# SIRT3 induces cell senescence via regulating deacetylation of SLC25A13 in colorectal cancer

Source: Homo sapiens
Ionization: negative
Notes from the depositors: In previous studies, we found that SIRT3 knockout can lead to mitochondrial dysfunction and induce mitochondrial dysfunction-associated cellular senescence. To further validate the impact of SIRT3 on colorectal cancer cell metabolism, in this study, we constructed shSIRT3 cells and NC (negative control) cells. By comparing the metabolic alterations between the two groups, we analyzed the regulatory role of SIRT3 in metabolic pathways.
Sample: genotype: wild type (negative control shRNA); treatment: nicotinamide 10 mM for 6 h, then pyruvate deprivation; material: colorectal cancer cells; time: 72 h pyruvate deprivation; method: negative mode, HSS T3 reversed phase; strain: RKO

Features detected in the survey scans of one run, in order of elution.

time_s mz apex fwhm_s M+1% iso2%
145 189.930 1.9e5 14 - -
145 191.853 1.3e5 8 - -
145 665.061 1.3e5 5 - -
145 279.907 1.2e5 12 - -
145 606.021 6.3e5 8 - -
145 610.081 1.9e5 6 - -
145 269.924 1.6e5 16 - -
145 650.516 1.6e5 9 - -
145 277.957 1.4e5 9 - -
145 270.932 1.3e5 6 - -
146 171.018 3.3e5 23 - -
146 224.920 1.8e5 26 - -
146 295.871 1.3e5 16 - -
146 501.910 1.3e5 17 - -
147 290.873 1.6e6 20 7 32
147 167.019 1.0e6 20 - -
147 159.877 2.3e5 4 - -
147 251.957 2.2e5 14 - -
147 682.018 1.9e5 4 - -
147 315.894 1.9e5 7 - -
147 139.038 1.3e5 24 - -
147 185.055 1.3e5 20 - -
149 172.060 2.1e5 8 - -
149 628.556 1.3e5 21 - -
149 153.040 1.2e5 10 - -
149 215.885 1.2e5 7 - -
149 116.033 1.3e6 36 - -
149 128.028 3.7e5 7 - -
149 632.033 2.8e5 11 - -
149 192.965 1.6e5 19 - -
150 127.013 1.7e6 552 - -
150 181.035 1.5e6 19 4 -
150 121.028 1.4e6 4 - -
150 135.025 1.4e6 16 - -
150 90.026 1.4e6 57 - -
150 131.033 1.1e6 130 - -
150 158.080 7.4e5 132 - -
150 173.003 7.1e5 24 - -
150 348.947 4.3e5 29 - -
150 347.940 2.5e5 23 - -
150 126.018 2.2e5 15 - -
150 190.964 1.9e5 23 - -
150 163.038 1.8e5 5 - -
150 209.065 1.6e5 9 - -
150 254.989 1.5e5 15 - -
151 203.017 1.7e6 26 9 -
151 288.876 1.6e6 46 - -
151 629.057 1.2e6 92 - -
151 185.992 8.0e5 20 - -
151 695.968 7.7e5 83 - -
151 280.961 6.2e5 28 - -
151 134.980 4.7e5 6 - -
151 280.926 3.2e5 20 - -
151 363.997 2.8e5 6 - -
151 192.988 2.5e5 11 - -
151 131.069 2.1e5 27 - -
151 397.887 2.0e5 17 - -
151 206.048 1.7e5 11 - -
151 708.542 1.6e5 17 - -
151 219.927 1.5e5 10 - -
151 293.051 1.5e5 13 - -
151 225.963 1.4e5 8 - -
151 218.991 1.3e5 8 - -
152 227.959 1.6e6 18 - -
152 381.941 6.5e5 12 - -
152 268.962 6.3e5 19 - -
152 321.963 4.8e5 25 - -
152 164.010 3.4e5 13 - -
152 263.936 2.5e5 16 - -
152 319.992 2.5e5 16 - -
152 354.042 2.3e5 14 - -
152 275.026 2.0e5 15 - -
152 300.901 1.8e5 17 - -
152 220.007 1.8e5 26 - -
152 214.047 1.7e5 8 - -
152 96.837 1.6e5 12 - -
152 135.049 1.6e5 18 - -
152 172.009 1.6e5 16 - -
152 289.947 1.5e5 9 - -
153 213.011 8.5e5 17 - -
153 151.024 7.3e5 16 - -
153 96.835 4.6e5 12 - -
153 262.928 3.2e5 16 - -
153 244.961 2.4e5 20 - -
153 431.984 1.9e5 11 - -
153 258.080 1.7e5 7 - -
153 235.958 1.6e5 9 - -
153 125.034 1.6e5 13 - -
153 286.922 1.6e5 7 - -
153 264.925 1.4e5 14 - -
154 357.001 6.0e5 11 - -
154 252.899 4.6e5 16 - -
154 254.896 3.9e5 12 - -
154 345.964 3.0e5 10 - -
154 187.989 2.7e5 11 - -
154 708.039 2.3e5 13 - -
154 247.993 2.2e5 19 - -
154 551.135 2.1e5 10 - -
154 153.029 2.1e5 5 - -
154 183.969 2.1e5 8 - -
